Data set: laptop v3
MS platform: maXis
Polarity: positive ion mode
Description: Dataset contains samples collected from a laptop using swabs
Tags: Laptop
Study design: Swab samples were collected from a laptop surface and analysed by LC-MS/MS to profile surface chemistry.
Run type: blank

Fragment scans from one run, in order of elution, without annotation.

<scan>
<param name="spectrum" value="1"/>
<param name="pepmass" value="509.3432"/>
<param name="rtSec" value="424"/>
<masses>509.3460 507.3284 506.3213 421.2276 339.3130 321.2747 321.2322 299.2582 243.1323 236.0870 231.1030 224.1134 219.1551 216.0839 212.0922 211.0972 200.0703 197.1392 197.0834 193.0841 192.1183 187.1376 180.9389 161.9149 153.0302 142.0593 109.0259 107.0850</masses>
<heights>55.3 100.0 9.5 14.3 5.6 6.1 7.9 5.7 5.9 6.4 5.9 5.7 5.5 5.6 5.5 6.0 6.5 5.7 5.6 5.9 6.0 6.8 6.3 5.5 5.6 9.0 7.5 7.1</heights>
</scan>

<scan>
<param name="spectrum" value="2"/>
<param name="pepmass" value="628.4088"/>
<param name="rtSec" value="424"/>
<masses>628.4110 626.4409 625.4769 625.4258 625.3798 625.3391 619.4295 563.3865 505.3613 447.0188 434.3006 422.3665 404.2712 391.3116 373.2401 347.2425 335.2609 331.2113 307.1452 262.0654 206.1402 186.1244 149.1264 145.9174 144.0764 137.0085 121.0204 96.0161</masses>
<heights>100.0 10.7 8.4 7.6 11.4 6.0 5.2 7.4 8.4 5.5 6.1 5.4 5.1 5.9 8.0 13.8 6.3 7.6 5.4 5.0 5.5 8.7 8.1 5.4 5.2 5.0 9.7 5.3</heights>
</scan>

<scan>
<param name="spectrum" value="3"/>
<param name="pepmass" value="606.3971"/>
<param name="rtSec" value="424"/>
<masses>606.3975 604.4067 603.4109 595.4460 591.8322 581.3499 565.3644 563.3185 544.3773 505.3189 484.3496 453.5081 421.3279 419.6900 381.3044 344.2722 325.2718 313.2845 306.2119 305.1669 274.2064 199.1489 195.0064 171.1353 166.1013 144.1573 141.9503 139.0114</masses>
<heights>100.0 10.7 11.6 4.1 4.2 4.1 5.7 5.9 3.3 3.4 3.9 3.2 4.4 3.3 5.5 3.7 4.8 3.3 3.4 3.6 3.5 3.2 3.4 4.1 3.9 3.2 3.6 3.9</heights>
</scan>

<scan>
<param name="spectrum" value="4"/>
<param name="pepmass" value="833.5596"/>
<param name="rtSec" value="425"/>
<masses>833.5621 831.5396 830.5203 829.5150 575.1370 551.3081 524.4056 508.7733 473.3779 455.1952 454.3089 449.2987 409.2859 383.2172 343.1847 307.1871 301.1771 297.3315 265.1001 259.1284 249.1030 192.1734 178.1202 121.1044 103.0294 95.0909 82.1101 64.9279</masses>
<heights>100.0 6.5 3.2 3.4 3.5 4.0 3.4 3.4 4.6 3.2 3.2 3.6 4.5 3.7 3.4 3.2 3.2 3.4 3.2 3.1 3.6 3.4 3.3 3.2 3.1 5.9 3.8 3.2</heights>
</scan>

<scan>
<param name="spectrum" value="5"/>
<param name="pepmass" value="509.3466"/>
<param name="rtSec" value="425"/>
<masses>509.3438 507.3277 421.2340 381.3123 358.1940 317.2176 279.1245 264.0941 259.1284 253.1331 248.0903 239.0425 229.8473 215.1046 197.0789 191.9144 171.0634 162.9134 155.0675 154.9623 149.0228 148.9412 142.0503 141.0893 132.9392 127.0339 111.8679 111.0408</masses>
<heights>61.5 100.0 7.1 7.9 7.8 7.4 7.8 9.1 7.9 7.8 6.7 7.9 7.6 8.6 11.0 6.8 11.4 7.0 7.5 8.0 7.1 7.4 6.7 6.7 7.9 12.8 6.8 7.5</heights>
</scan>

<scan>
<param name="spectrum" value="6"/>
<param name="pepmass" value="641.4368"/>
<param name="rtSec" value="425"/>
<masses>641.4373 639.4080 638.4038 635.9690 627.5426 626.4648 625.5770 622.4274 607.3871 606.3945 409.2823 391.3087 373.2900 365.1412 359.2975 331.2252 259.1348 254.2162 229.2146 199.1237 173.0927 153.0027 152.0847 149.0956 137.0076 122.0137 121.0128 97.0712</masses>
<heights>100.0 39.2 4.7 2.9 3.5 2.8 6.1 3.0 5.8 5.9 4.1 8.2 9.3 6.5 2.8 3.3 2.9 2.7 3.6 2.9 3.7 5.7 2.7 3.1 4.0 4.2 15.3 2.8</heights>
</scan>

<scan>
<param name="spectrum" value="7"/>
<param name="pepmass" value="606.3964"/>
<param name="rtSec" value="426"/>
<masses>606.3958 604.4451 604.3146 603.8654 603.4411 603.3800 603.3137 581.3751 571.9892 563.3344 543.3867 541.3964 521.3920 434.2179 365.1358 361.2055 337.3037 327.0567 324.1253 323.2310 297.2355 293.2040 265.1920 257.0361 223.1443 166.1013 149.1272 133.0905</masses>
<heights>100.0 25.5 10.2 4.9 33.5 15.3 6.2 5.6 4.9 6.6 8.4 5.2 5.5 5.1 4.9 5.1 5.1 5.4 5.1 7.8 6.1 4.9 5.2 5.4 4.8 6.2 4.8 5.3</heights>
</scan>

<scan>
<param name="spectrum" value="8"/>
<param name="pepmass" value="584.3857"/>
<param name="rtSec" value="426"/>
<masses>584.3835 582.4431 582.3828 581.3819 581.3528 543.2996 541.3427 528.2604 523.2681 518.4802 487.6920 484.3560 430.2575 422.2766 421.2628 378.1079 325.2683 323.2397 305.2500 302.2236 261.1521 232.1411 229.0195 225.0224 151.1103 149.0446 141.0893 109.1360</masses>
<heights>100.0 4.1 5.2 4.0 5.2 4.9 5.2 4.2 4.7 4.0 3.9 5.9 3.9 6.5 5.4 4.2 3.9 5.0 19.2 6.3 4.7 4.3 9.8 5.0 4.0 4.3 3.9 4.2</heights>
</scan>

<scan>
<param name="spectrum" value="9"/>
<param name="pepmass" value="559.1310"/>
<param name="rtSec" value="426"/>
<masses>559.1320 557.3441 511.9846 468.4022 420.7559 381.3428 327.3328 306.3021 305.0367 280.1017 278.2913 272.1324 255.2377 251.1593 233.1477 233.1126 215.1202 209.0997 208.0372 174.0854 166.0883 163.1215 155.9787 155.1057 152.0281 117.0884 109.1026 57.9344</masses>
<heights>100.0 17.1 8.4 6.7 7.8 7.6 6.7 6.7 6.9 10.4 8.0 6.9 9.1 6.6 8.4 13.0 6.6 6.7 7.6 6.6 7.4 6.6 7.4 6.9 7.6 8.3 8.5 7.4</heights>
</scan>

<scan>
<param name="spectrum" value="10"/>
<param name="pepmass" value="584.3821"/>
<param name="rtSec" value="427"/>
<masses>584.3820 582.8394 582.5302 582.4091 582.3218 581.4015 581.3691 541.2797 541.1661 524.9880 494.6719 484.3860 483.3741 455.4194 305.2480 282.9844 278.1451 274.2917 267.1660 267.1335 265.1548 262.1328 261.1441 243.9544 167.0706 144.0736 140.9286 105.0596</masses>
<heights>100.0 11.5 8.8 14.4 6.3 12.4 15.9 9.4 6.8 6.6 7.3 7.1 7.0 6.7 18.4 6.8 6.3 6.6 6.5 6.3 7.2 6.5 8.1 6.8 8.4 7.4 7.3 7.0</heights>
</scan>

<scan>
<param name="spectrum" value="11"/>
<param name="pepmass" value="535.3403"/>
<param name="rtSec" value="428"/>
<masses>535.3401 533.3869 533.3528 532.3831 532.3452 476.3387 475.3159 359.2818 355.1029 297.0019 296.1663 283.0412 281.0504 271.2670 266.9980 235.1390 215.9813 210.9987 208.0285 202.1737 185.0101 182.0691 176.1667 174.0643 171.1333 157.0882 139.0323 103.9294</masses>
<heights>100.0 10.3 16.1 10.2 13.5 11.3 13.5 9.0 8.1 7.7 7.7 7.7 12.1 7.6 8.0 10.9 7.6 7.8 9.7 7.6 7.7 8.1 8.9 8.4 7.6 15.3 9.4 7.8</heights>
</scan>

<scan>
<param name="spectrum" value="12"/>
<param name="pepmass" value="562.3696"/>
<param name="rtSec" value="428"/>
<masses>562.3699 560.6411 560.4196 560.1264 559.4141 559.3320 559.1330 544.6732 544.5015 533.8131 527.4033 508.0685 491.3118 462.3110 447.3060 425.2887 417.2569 337.3156 337.1075 329.1703 312.2993 235.1192 207.1804 207.1357 207.0961 188.1042 177.1631 119.0827</masses>
<heights>100.0 3.4 22.2 17.7 29.7 5.1 25.6 3.7 3.8 3.7 3.9 3.4 4.6 3.6 3.4 3.4 3.8 3.6 3.4 3.6 3.4 3.4 5.3 3.4 3.9 3.4 3.4 3.6</heights>
</scan>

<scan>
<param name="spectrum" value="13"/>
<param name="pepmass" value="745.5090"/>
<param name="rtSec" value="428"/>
<masses>745.5051 743.4836 743.4270 742.4870 708.4608 683.4059 677.3220 463.2635 430.2948 419.2288 399.2238 373.2089 363.2388 363.1327 361.2293 331.1467 323.1517 305.1821 291.0759 278.1814 277.2370 269.0641 260.2367 241.1393 199.1346 161.0985 125.0024 115.0745</masses>
<heights>100.0 5.0 5.5 6.0 5.7 5.2 5.5 6.6 7.8 7.2 7.4 5.3 6.4 5.2 5.0 5.7 5.3 5.4 5.6 6.1 5.6 6.5 5.9 5.2 4.9 5.1 5.3 5.0</heights>
</scan>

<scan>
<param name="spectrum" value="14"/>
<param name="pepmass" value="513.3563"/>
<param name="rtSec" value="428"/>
<masses>511.3625 510.8512 457.3077 456.3085 453.3604 344.1797 266.1416 248.1292 239.1792 230.1199 226.2273 203.1408 203.1185 202.1232 191.1791 189.1240 187.1516 186.1358 185.1230 175.1159 174.1363 173.1316 171.1179 160.1147 157.1006 147.1129 123.1187 105.0715</masses>
<heights>50.3 50.3 50.3 100.0 49.7 71.6 92.9 87.6 50.9 49.7 49.7 51.5 62.1 95.3 59.8 45.0 73.4 66.3 71.0 84.6 41.4 43.2 50.9 49.1 67.4 98.2 39.6 47.9</heights>
</scan>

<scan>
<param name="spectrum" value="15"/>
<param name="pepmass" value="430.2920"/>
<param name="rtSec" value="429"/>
<masses>430.2935 428.4152 427.4088 395.3308 346.1631 341.2932 341.2598 325.1457 318.1692 311.2910 281.2374 251.1875 163.1053 161.1085 159.0405 158.1140 157.0981 149.0904 145.9171 145.1066 143.0847 132.0828 129.0677 123.1154 111.0825 97.0964 88.9927 55.0633</masses>
<heights>100.0 12.1 13.4 12.3 12.3 14.9 13.4 13.4 21.9 12.1 19.0 12.9 13.4 11.8 12.6 15.9 17.5 12.3 12.3 12.3 12.1 14.1 20.1 11.8 12.9 12.1 17.2 12.1</heights>
</scan>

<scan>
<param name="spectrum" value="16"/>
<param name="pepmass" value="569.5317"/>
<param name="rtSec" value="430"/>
<masses>569.5312 567.4117 567.3698 566.4119 553.5493 552.5192 551.5182 318.2711 317.2489 316.9655 314.2960 313.2819 302.1676 300.2474 299.2381 299.1783 296.2773 295.2850 281.6945 268.2457 240.2292 239.2363 127.0695 113.0779 102.0426 101.0410 99.0618 95.0364</masses>
<heights>100.0 7.4 7.9 8.4 9.3 28.5 72.0 9.8 26.5 6.8 8.3 8.7 8.6 12.8 15.2 7.2 8.6 13.9 7.2 7.2 6.8 9.0 7.2 21.2 7.3 10.2 9.9 8.2</heights>
</scan>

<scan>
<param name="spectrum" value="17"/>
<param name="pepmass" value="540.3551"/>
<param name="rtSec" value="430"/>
<masses>540.3552 538.4312 538.3799 538.3428 537.3580 525.3995 524.2724 522.4146 507.3335 409.1711 401.3312 349.1328 347.2145 317.1850 313.2705 305.0503 291.2319 287.1774 247.0241 239.2440 225.1084 189.1556 165.1202 157.1105 141.0559 129.0632 119.0842 102.0707</masses>
<heights>100.0 10.5 6.6 8.0 11.2 10.5 8.6 7.4 6.5 10.2 8.5 7.4 6.7 7.1 11.0 6.4 6.6 6.5 14.5 7.0 7.5 7.0 8.4 6.6 6.7 7.1 11.0 6.9</heights>
</scan>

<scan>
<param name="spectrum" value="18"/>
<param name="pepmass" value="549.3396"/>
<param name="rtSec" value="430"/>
<masses>547.4592 547.4026 546.3757 489.3116 487.2739 481.3794 437.2224 411.2307 377.1864 322.1650 313.2698 313.2007 299.9527 276.1637 251.0992 233.1171 227.1242 217.1264 200.1149 191.1765 179.0711 156.0779 151.1368 133.0604 127.0410 111.0762 101.0487 99.0479</masses>
<heights>37.2 75.7 46.8 100.0 35.3 38.5 60.9 37.2 81.4 40.4 35.9 53.8 36.5 56.4 49.3 53.8 54.5 39.1 41.0 37.2 35.9 35.3 39.7 61.5 34.0 37.8 35.9 35.9</heights>
</scan>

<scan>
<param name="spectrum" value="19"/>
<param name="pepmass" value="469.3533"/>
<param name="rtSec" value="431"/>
<masses>469.3575 467.3745 467.3172 443.2261 432.3467 414.3582 407.2370 400.3167 327.6716 327.2650 323.1556 319.2414 254.1557 233.0173 224.1610 181.1127 177.0972 177.0098 176.1062 175.1181 139.0723 133.0996 131.0931 121.0635 119.0927 104.1079 95.1141 95.0686</masses>
<heights>100.0 55.4 88.0 55.4 57.6 53.3 52.2 51.1 56.5 58.7 48.9 54.3 57.6 58.7 55.4 47.8 51.1 47.8 51.1 52.2 47.8 55.4 51.1 48.9 50.0 53.3 48.9 56.5</heights>
</scan>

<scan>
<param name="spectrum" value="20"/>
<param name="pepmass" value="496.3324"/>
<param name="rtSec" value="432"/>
<masses>496.3298 494.5973 494.5619 494.4072 494.3547 494.2901 493.3272 493.3022 482.3363 481.3479 479.3365 478.1966 449.3552 412.0950 353.2383 315.2903 308.0904 296.3174 275.1556 238.2490 225.1089 211.1233 187.0452 167.1228 151.0785 127.1123 123.0803 91.0701</masses>
<heights>100.0 5.6 7.0 5.7 8.1 6.7 6.0 7.3 5.7 6.8 8.7 6.3 5.5 5.5 5.7 6.4 6.1 5.9 8.0 6.3 6.1 5.7 5.5 5.4 6.1 5.9 9.6 5.6</heights>
</scan>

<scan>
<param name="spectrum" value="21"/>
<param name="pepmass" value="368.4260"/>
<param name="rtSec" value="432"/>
<masses>368.4261 363.3456 341.2609 333.1948 325.3723 325.3277 324.7342 324.3231 322.7271 309.1593 287.2724 287.1342 284.3042 273.8279 265.1972 243.2034 226.1453 207.1149 200.1379 197.2342 184.0711 181.9997 155.9987 151.0052 141.0657 135.0822 131.0909 110.1041</masses>
<heights>100.0 4.3 4.2 4.6 4.3 4.9 4.2 18.4 5.8 4.1 4.2 4.1 6.3 5.1 5.4 4.0 4.5 4.6 4.4 4.0 4.1 4.2 4.1 5.2 4.3 4.3 5.8 4.6</heights>
</scan>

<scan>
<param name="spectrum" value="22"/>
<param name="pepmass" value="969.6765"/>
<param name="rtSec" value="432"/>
<masses>969.6702 967.5942 966.5452 965.6610 845.3389 831.4862 664.4116 647.4130 631.4139 591.3632 590.3301 589.3264 535.3495 509.3564 508.3658 491.3571 419.2299 405.2534 317.2069 275.2116 248.1435 241.1706 191.1026 180.0921 152.0591 145.0948 121.0307 98.9116</masses>
<heights>100.0 9.6 5.5 6.3 5.5 5.4 5.3 5.5 5.3 6.8 8.8 6.2 7.0 8.9 6.4 5.7 8.9 5.8 8.8 5.8 5.7 5.1 5.7 5.4 6.1 5.3 5.3 5.4</heights>
</scan>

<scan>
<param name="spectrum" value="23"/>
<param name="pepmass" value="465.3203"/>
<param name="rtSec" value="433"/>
<masses>463.4271 463.3044 407.3737 407.2812 398.6795 391.1834 386.2203 353.1834 331.3101 324.4010 311.1799 295.1541 281.1513 245.0522 226.1124 225.0164 217.1668 215.0929 212.1473 199.1377 197.0946 189.1669 161.0634 148.0824 117.0713 105.0719 97.0261 71.0284</masses>
<heights>17.3 100.0 9.6 15.6 13.6 9.6 10.2 11.5 10.7 10.4 11.7 36.3 9.8 9.8 9.6 10.7 9.6 10.7 10.2 10.9 11.3 11.3 10.9 11.1 10.7 11.1 10.4 10.2</heights>
</scan>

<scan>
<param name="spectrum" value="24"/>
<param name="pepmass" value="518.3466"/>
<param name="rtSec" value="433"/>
<masses>518.3500 516.3723 515.3759 479.3539 479.2451 456.3073 402.1172 391.2817 383.2172 375.2713 360.0404 313.2719 271.2183 267.1599 265.0966 252.2227 236.1421 210.0887 209.0789 172.1313 171.0738 169.0848 163.1114 144.0714 140.1179 138.0659 130.9543 109.1086</masses>
<heights>100.0 15.3 28.1 13.3 8.9 11.4 9.1 9.8 11.4 9.4 9.9 17.2 9.1 9.2 16.0 9.4 9.2 9.1 52.1 9.1 8.9 19.0 10.7 8.9 9.1 9.2 10.5 9.1</heights>
</scan>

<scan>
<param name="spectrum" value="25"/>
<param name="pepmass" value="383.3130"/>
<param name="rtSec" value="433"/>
<masses>383.3102 381.4165 362.1899 354.1594 327.0670 282.2757 278.1748 275.8582 273.0746 254.1144 249.1591 225.1593 215.0385 188.9315 180.9949 175.1495 173.0768 172.0685 154.9695 148.0628 139.0042 128.9777 127.1121 126.9822 123.1177 115.0377 107.0829 60.9218</masses>
<heights>100.0 11.7 12.3 12.0 12.0 13.5 12.6 13.7 12.0 11.7 13.7 17.2 12.0 14.3 14.3 11.7 17.5 12.3 13.7 14.3 12.9 12.6 13.5 12.3 27.5 26.0 13.7 12.0</heights>
</scan>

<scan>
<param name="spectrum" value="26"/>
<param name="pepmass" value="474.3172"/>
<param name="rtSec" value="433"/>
<masses>474.3168 472.7890 472.4333 472.3685 471.3669 455.4151 427.2595 418.2615 408.2602 407.2830 405.3809 401.2917 383.2478 380.3646 364.2401 362.2248 349.2743 317.3127 295.2124 257.1632 201.1488 195.1062 185.1353 179.1112 173.8362 155.1057 149.1342 82.9156</masses>
<heights>100.0 16.2 17.6 33.0 51.9 16.2 13.5 18.9 15.9 22.7 15.4 14.6 12.7 17.0 14.9 12.7 13.2 12.7 23.0 13.8 14.1 26.2 12.7 13.2 13.0 12.4 18.4 13.0</heights>
</scan>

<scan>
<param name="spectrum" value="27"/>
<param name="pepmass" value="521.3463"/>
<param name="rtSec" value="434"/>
<masses>521.3463 519.4780 519.3625 518.8353 518.3568 475.1830 464.0700 408.3489 335.1973 315.2722 313.2725 269.1001 267.1161 265.1037 224.0864 211.0949 209.1169 209.0778 184.1224 170.9539 169.0225 163.1080 161.0354 155.1032 142.0568 139.1121 138.0587 99.0994</masses>
<heights>100.0 24.1 43.4 42.1 29.9 16.7 16.4 20.3 16.7 16.7 74.9 28.3 41.2 16.7 17.0 72.7 26.7 85.8 16.4 16.4 17.0 16.4 19.0 19.3 17.7 19.3 16.4 16.7</heights>
</scan>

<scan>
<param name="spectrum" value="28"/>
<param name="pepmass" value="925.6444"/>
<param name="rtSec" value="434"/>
<masses>925.6371 924.0161 923.6558 923.5949 923.0196 922.0015 791.0275 789.9964 774.6487 525.3605 524.3632 523.3638 521.3599 505.3204 477.2484 449.3209 385.2388 321.9330 301.2081 300.1595 267.1193 243.0564 209.0824 189.0190 173.1029 168.1215 161.0684 108.0604</masses>
<heights>100.0 5.6 12.0 10.1 16.3 25.3 7.2 5.8 5.3 8.1 9.4 18.4 5.5 7.4 5.3 5.4 5.5 5.8 6.2 5.9 7.8 5.3 7.1 5.7 5.7 5.2 5.5 5.2</heights>
</scan>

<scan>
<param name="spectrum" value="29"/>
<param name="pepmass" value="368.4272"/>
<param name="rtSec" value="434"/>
<masses>368.4273 366.2009 340.1740 335.1499 327.9810 325.3216 325.1351 324.3228 307.1901 275.2773 274.3411 273.1370 241.8563 241.1613 217.0640 209.0738 188.0607 185.1299 181.0002 178.9834 173.1422 161.1313 151.1125 134.9988 132.9780 119.9588 107.0870 46.9194</masses>
<heights>100.0 4.8 5.8 4.7 6.5 4.6 5.3 13.6 4.4 4.1 7.1 5.5 4.9 5.1 5.2 4.9 4.7 6.4 4.0 4.1 4.6 5.3 4.4 6.1 5.0 4.4 4.9 4.0</heights>
</scan>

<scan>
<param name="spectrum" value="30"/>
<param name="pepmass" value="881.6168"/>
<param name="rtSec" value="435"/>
<masses>881.6107 879.6165 879.5598 879.4765 878.6047 878.5552 877.6307 826.4906 770.3659 601.3968 585.3381 490.3651 485.2838 415.1762 394.2527 384.3036 367.2025 345.2318 334.2261 321.1997 273.1503 233.2328 175.1444 163.1113 161.0885 157.1032 99.0460 90.9316</masses>
<heights>100.0 3.5 5.0 3.3 4.6 3.0 3.4 3.1 3.4 3.4 3.7 3.4 3.1 3.1 3.1 3.4 3.1 3.0 3.3 3.1 4.4 3.3 3.0 3.3 3.4 3.3 3.1 3.3</heights>
</scan>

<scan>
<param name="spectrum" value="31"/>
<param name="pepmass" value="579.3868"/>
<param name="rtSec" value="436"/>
<masses>579.3867 577.4077 577.3757 576.8820 576.4127 561.3956 551.3212 483.1183 482.4411 414.2776 391.1913 381.2014 323.1784 321.1371 313.2562 295.1650 268.1306 267.1200 265.1519 207.1953 191.0339 190.1610 167.1203 164.1237 147.0823 139.0443 133.1062 102.0930</masses>
<heights>100.0 10.5 10.7 9.5 8.1 5.7 5.2 5.5 5.0 4.9 4.9 5.1 8.8 4.9 7.1 5.2 5.2 18.1 5.5 5.5 5.6 5.0 5.4 5.0 4.9 6.0 5.2 5.4</heights>
</scan>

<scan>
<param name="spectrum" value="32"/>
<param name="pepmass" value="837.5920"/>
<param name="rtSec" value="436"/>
<masses>837.5950 835.6592 835.5818 835.5028 834.5759 819.3295 771.5150 719.4977 681.5162 539.3163 533.3763 525.2756 523.3488 455.2891 453.3515 360.1234 337.1033 327.2301 313.2740 267.0429 257.1030 243.0293 222.8056 209.1891 209.1086 189.1605 171.1125 145.0972</masses>
<heights>100.0 3.9 4.6 5.9 3.6 3.1 3.5 4.1 3.1 3.7 3.2 3.7 3.4 3.2 3.0 3.4 4.4 3.9 3.2 3.7 3.2 4.1 3.0 3.7 3.1 3.1 3.1 4.3</heights>
</scan>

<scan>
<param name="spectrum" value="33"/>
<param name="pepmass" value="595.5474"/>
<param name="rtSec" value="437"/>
<masses>593.4495 593.3658 579.5469 578.5805 578.5373 577.5329 539.3074 537.2852 523.2906 510.2949 509.2708 491.3479 350.1932 330.3336 313.2683 285.0591 280.1747 261.0419 245.0266 243.0328 225.0219 198.2380 167.0987 157.1609 155.0633 151.0712 127.0339 119.0829</masses>
<heights>46.7 39.5 42.5 34.1 48.5 71.9 35.3 55.7 43.1 44.9 58.1 34.1 35.3 38.9 70.1 43.7 36.5 67.7 40.1 100.0 41.9 34.1 33.5 35.3 33.5 33.5 34.1 41.3</heights>
</scan>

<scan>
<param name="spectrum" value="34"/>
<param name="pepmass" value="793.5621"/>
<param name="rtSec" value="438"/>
<masses>793.5627 791.5247 790.5427 730.3348 569.5349 523.3420 485.3142 465.3715 421.3864 409.3461 407.2711 385.3126 369.3152 353.1738 295.8722 258.1176 231.1061 215.0969 213.0901 184.0731 171.1056 135.0820 125.1009 123.1199 117.0376 99.0274 83.0786 75.0212</masses>
<heights>100.0 8.0 3.9 3.0 8.0 3.0 3.1 4.6 5.9 3.6 4.7 4.8 5.0 2.9 2.9 2.9 4.2 3.5 6.7 5.3 4.3 3.5 5.1 3.3 4.7 4.7 3.1 2.9</heights>
</scan>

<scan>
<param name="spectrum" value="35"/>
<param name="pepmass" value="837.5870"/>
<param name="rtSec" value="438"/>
<masses>837.5849 835.6328 835.5621 835.4952 834.5849 833.6278 771.5058 663.5136 569.3406 542.3417 537.2932 525.3115 523.3477 521.3438 489.3275 477.3441 425.2315 419.3311 367.1695 351.1758 317.1959 227.1512 225.0308 207.1404 182.0853 142.8376 125.0892 107.0849</masses>
<heights>100.0 9.7 14.8 19.6 14.1 14.7 10.5 8.3 9.0 8.7 11.3 8.7 12.1 9.7 9.4 8.3 11.1 9.1 9.3 8.3 10.2 8.7 13.5 9.9 8.7 8.8 8.7 8.5</heights>
</scan>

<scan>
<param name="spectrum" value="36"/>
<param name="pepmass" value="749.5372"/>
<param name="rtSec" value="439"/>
<masses>749.5382 747.5364 747.4656 746.5084 714.8726 584.5505 546.3467 545.3435 532.3634 495.2212 491.3260 485.3369 409.2642 401.2167 392.2776 387.2618 386.2401 385.2342 365.1270 287.1096 253.0699 233.0691 230.1187 217.1142 189.0904 141.1366 136.0500 123.1267</masses>
<heights>100.0 11.3 4.5 3.2 3.2 3.0 3.5 7.4 3.8 4.0 3.1 3.4 3.8 4.2 3.5 5.3 5.8 22.7 4.8 3.1 2.9 3.5 3.4 2.9 2.9 2.9 2.9 3.0</heights>
</scan>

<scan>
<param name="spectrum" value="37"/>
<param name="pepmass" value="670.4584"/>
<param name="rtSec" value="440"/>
<masses>670.4519 668.4543 667.5000 667.4456 651.4512 463.3411 419.2518 415.2312 411.1269 397.2257 389.1019 386.2439 385.2919 385.2300 365.1414 345.2008 333.1296 317.1610 313.2750 309.2140 245.1560 227.1339 211.0959 196.0993 149.0713 123.0186 122.0150 121.0126</masses>
<heights>100.0 10.1 13.6 16.8 11.1 8.1 6.2 9.2 6.5 8.6 6.5 7.7 10.5 20.6 9.5 9.5 6.2 7.3 9.9 6.4 6.2 10.6 6.2 7.2 6.6 6.5 6.8 8.8</heights>
</scan>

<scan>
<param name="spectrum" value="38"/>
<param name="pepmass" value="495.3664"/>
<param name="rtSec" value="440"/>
<masses>495.3640 493.3382 492.3289 486.5378 440.0464 411.3283 381.3161 365.1710 351.3812 313.2710 277.0984 274.9214 239.1215 237.1025 218.9138 217.1345 203.1814 193.1223 183.1039 181.0165 173.1529 173.0116 165.0907 145.1043 144.0117 132.9690 121.1095 104.1060</masses>
<heights>100.0 6.4 5.1 5.1 5.1 5.5 7.1 4.9 5.4 8.6 5.9 5.1 5.1 6.5 4.9 5.9 5.5 5.8 8.6 5.3 5.1 5.4 5.4 4.9 5.6 5.1 5.6 5.1</heights>
</scan>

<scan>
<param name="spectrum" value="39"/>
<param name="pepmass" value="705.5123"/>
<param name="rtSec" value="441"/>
<masses>705.5132 703.5001 702.4844 702.4259 671.4571 670.4625 611.9301 494.3143 461.2905 459.2982 442.7786 405.2854 403.2344 397.4377 385.2518 365.2431 361.2278 347.3079 263.0836 249.2442 232.1259 218.9491 209.1229 180.9898 178.9464 177.0920 149.0956 99.0798</masses>
<heights>100.0 7.9 2.5 3.2 3.3 2.8 2.9 3.1 2.8 2.7 2.8 2.8 2.5 2.6 4.3 2.7 3.2 3.3 2.5 2.5 2.6 2.6 2.6 3.2 2.9 3.1 2.6 2.6</heights>
</scan>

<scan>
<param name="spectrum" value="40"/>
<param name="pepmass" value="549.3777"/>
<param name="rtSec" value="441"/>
<masses>549.3755 547.4666 547.3595 540.8986 511.3420 478.8403 465.2434 438.2546 415.9791 395.3198 369.1105 352.8737 339.2995 291.1307 287.1450 284.1232 215.0884 210.0758 209.0767 199.0956 186.0864 173.1241 157.1040 142.9946 108.0771 107.0830 105.0739 82.9229</masses>
<heights>100.0 12.9 40.9 8.0 7.4 7.3 33.4 7.3 8.7 7.8 7.6 7.3 8.7 10.6 10.3 9.4 19.4 7.6 7.0 7.6 9.0 7.0 8.1 7.1 7.7 7.8 8.4 9.1</heights>
</scan>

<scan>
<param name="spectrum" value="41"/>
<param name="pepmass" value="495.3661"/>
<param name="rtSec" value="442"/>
<masses>495.3654 493.4648 493.3410 475.2563 460.2821 410.2957 389.3206 381.2609 372.3257 301.1833 276.7867 276.2081 272.0989 268.7705 244.0411 241.1454 240.9200 231.1418 217.1458 212.0802 187.1507 180.0596 174.9600 151.8686 150.8387 149.0952 116.0642 94.9473</masses>
<heights>100.0 5.7 12.7 5.7 5.8 8.2 5.7 7.6 5.5 6.0 6.6 6.7 5.9 6.4 6.7 5.8 5.5 6.3 5.9 7.1 5.7 6.2 6.8 6.8 6.4 12.6 7.6 6.6</heights>
</scan>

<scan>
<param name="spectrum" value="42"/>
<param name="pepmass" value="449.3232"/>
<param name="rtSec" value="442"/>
<masses>449.3234 447.3627 447.2688 447.1482 446.4547 437.4215 430.4339 429.2301 428.6535 365.2616 360.3453 328.1716 321.1244 300.1903 297.0840 269.1618 251.1622 227.0307 196.7677 177.1260 161.1362 153.0742 147.1326 145.1232 143.0847 140.1058 93.0797 60.0356</masses>
<heights>100.0 7.3 12.2 6.0 6.6 6.6 6.8 6.6 6.5 6.4 6.0 6.9 6.2 7.2 6.4 7.3 6.1 6.4 7.0 6.0 6.5 6.2 6.9 7.2 6.4 6.5 7.8 6.4</heights>
</scan>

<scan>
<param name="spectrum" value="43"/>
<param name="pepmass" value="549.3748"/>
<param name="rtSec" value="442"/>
<masses>549.3740 547.3596 531.3806 511.3291 479.2953 465.2627 425.2164 411.4444 391.2376 368.2812 312.3132 298.3424 289.7102 268.1547 256.1055 244.1374 243.0791 227.1266 216.0952 215.0976 203.9019 199.0983 186.0882 173.1315 156.0746 121.0130 112.0570 66.0428</masses>
<heights>100.0 28.7 5.1 6.0 4.5 5.3 4.6 5.8 4.9 4.8 4.7 4.9 4.4 5.8 4.5 4.4 4.9 5.3 4.7 8.5 4.4 4.5 5.0 6.2 5.9 4.8 5.6 4.4</heights>
</scan>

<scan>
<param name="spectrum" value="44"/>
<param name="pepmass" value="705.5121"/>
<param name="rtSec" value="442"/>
<masses>705.5139 703.4750 703.4348 702.4439 685.4090 672.4280 670.9868 582.4020 571.3690 533.3580 531.2661 446.2456 403.2442 401.2237 365.2567 365.1273 361.1988 341.2858 333.1986 283.1146 279.1754 218.1256 213.0514 188.0741 159.0806 135.0888 132.9595 122.8992</masses>
<heights>100.0 10.4 11.2 5.2 4.1 3.8 3.6 3.6 3.7 5.0 3.8 5.0 5.6 4.1 3.6 4.4 4.0 3.6 5.2 3.7 3.6 3.8 4.0 3.6 3.4 3.4 3.5 3.4</heights>
</scan>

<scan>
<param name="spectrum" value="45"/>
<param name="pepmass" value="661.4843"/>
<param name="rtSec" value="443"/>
<masses>661.4852 659.4441 659.0404 646.4416 597.7289 488.3155 447.2817 419.2419 389.2188 387.3151 370.3262 359.3991 345.2283 334.1281 333.2038 317.1997 305.1704 300.1770 269.1786 265.1517 259.1699 193.0979 188.0717 183.1076 171.1049 126.0585 125.1115 109.1090</masses>
<heights>100.0 8.6 2.6 2.4 2.6 2.4 2.5 2.6 3.4 3.5 2.5 3.0 2.6 3.0 2.4 3.9 2.8 2.7 2.5 2.6 2.9 2.8 2.5 3.8 2.9 2.4 2.5 2.5</heights>
</scan>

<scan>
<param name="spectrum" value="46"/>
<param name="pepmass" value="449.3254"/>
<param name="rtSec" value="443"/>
<masses>449.3230 447.3354 447.3048 447.2651 347.1559 341.0036 331.2448 327.1823 310.1494 306.0623 287.1206 272.0866 265.1744 241.0223 236.1236 221.2175 216.0576 209.0912 205.0396 197.0610 187.1648 185.0760 160.1284 133.1088 125.9893 121.1072 107.0830 104.1323</masses>
<heights>100.0 12.4 8.5 15.9 6.5 7.8 7.0 6.7 7.6 7.3 7.5 6.3 7.5 9.8 6.3 9.1 7.2 6.5 6.5 10.7 8.9 7.3 9.8 8.5 7.2 10.6 7.3 9.6</heights>
</scan>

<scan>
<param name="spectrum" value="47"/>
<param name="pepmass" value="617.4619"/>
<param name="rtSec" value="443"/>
<masses>617.4591 615.4335 614.4316 477.8964 431.0867 387.2798 369.2517 363.2077 353.3186 333.2237 319.1810 318.1778 317.1715 298.1616 289.0376 286.9791 267.1273 251.0807 231.1392 211.1492 188.9891 155.0563 141.0727 137.0583 133.9498 123.1156 109.1007 109.0737</masses>
<heights>100.0 5.1 2.7 2.3 2.6 2.5 1.9 3.0 2.2 1.9 2.1 2.3 4.5 2.2 2.5 2.3 2.4 2.1 1.9 2.4 2.2 2.0 2.1 2.1 2.1 2.2 2.3 2.5</heights>
</scan>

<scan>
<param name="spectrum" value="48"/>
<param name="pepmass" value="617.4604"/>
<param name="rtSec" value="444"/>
<masses>617.4603 615.5697 615.4213 606.8892 473.3045 443.9470 409.1940 365.1891 335.2312 321.2429 319.1846 317.1759 289.2577 279.1579 269.1691 258.1500 255.1207 250.0706 249.1438 246.1742 226.9684 223.0997 201.1604 184.0734 178.0804 145.0972 145.0661 143.0875</masses>
<heights>100.0 3.4 9.0 2.7 2.2 2.6 2.4 2.3 2.5 3.1 5.8 6.5 2.2 2.4 2.4 2.2 3.4 2.2 3.1 2.2 2.4 2.9 2.2 2.2 2.4 2.2 2.2 2.7</heights>
</scan>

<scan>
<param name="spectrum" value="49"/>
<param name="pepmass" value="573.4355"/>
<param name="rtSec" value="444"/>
<masses>573.4316 571.4191 557.3764 554.3417 553.1906 540.4365 527.3698 509.3882 505.3348 488.3599 427.6631 423.9088 392.8647 345.1252 302.2203 283.2559 273.1375 265.0905 236.1727 217.1698 215.1468 204.0672 191.1495 179.1301 163.1168 158.1045 140.0403 97.0595</masses>
<heights>100.0 4.7 3.2 3.8 3.1 4.5 3.2 4.1 6.6 3.4 4.0 3.2 3.1 3.1 3.2 3.0 3.1 3.4 3.8 3.2 3.4 3.0 4.3 3.0 3.0 3.0 3.9 3.5</heights>
</scan>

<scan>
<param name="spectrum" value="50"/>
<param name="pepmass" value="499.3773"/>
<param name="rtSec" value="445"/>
<masses>499.3786 497.3701 497.3263 497.2807 496.8155 496.3990 496.3542 413.3919 345.2434 340.2956 339.2859 331.2343 307.1861 265.2556 250.7534 247.2799 243.0397 233.7314 215.1497 208.1092 165.0907 147.9760 141.0681 136.1243 132.0946 123.9865 109.0993 109.0779</masses>
<heights>100.0 7.4 8.7 10.7 5.4 8.0 6.1 5.6 6.2 5.3 10.2 6.5 5.4 5.4 5.3 5.4 6.0 5.3 5.2 5.6 6.5 6.4 6.2 6.9 6.9 5.6 5.9 5.3</heights>
</scan>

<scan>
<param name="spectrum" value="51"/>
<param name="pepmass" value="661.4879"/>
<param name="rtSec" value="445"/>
<masses>661.4854 659.4718 658.4290 597.4135 544.3320 505.3419 491.3730 483.3940 477.3144 460.3431 410.2243 409.2323 409.1979 385.2425 364.2392 349.2006 345.1880 333.1514 321.1617 294.1855 263.1289 191.1759 175.0709 167.1075 164.1238 153.1386 140.8958 125.0960</masses>
<heights>100.0 28.1 14.8 13.2 7.8 11.7 10.4 11.1 8.8 11.6 7.8 10.4 8.2 10.9 8.1 9.5 7.8 11.1 7.9 8.2 7.9 7.8 7.9 7.6 7.6 8.2 7.6 8.1</heights>
</scan>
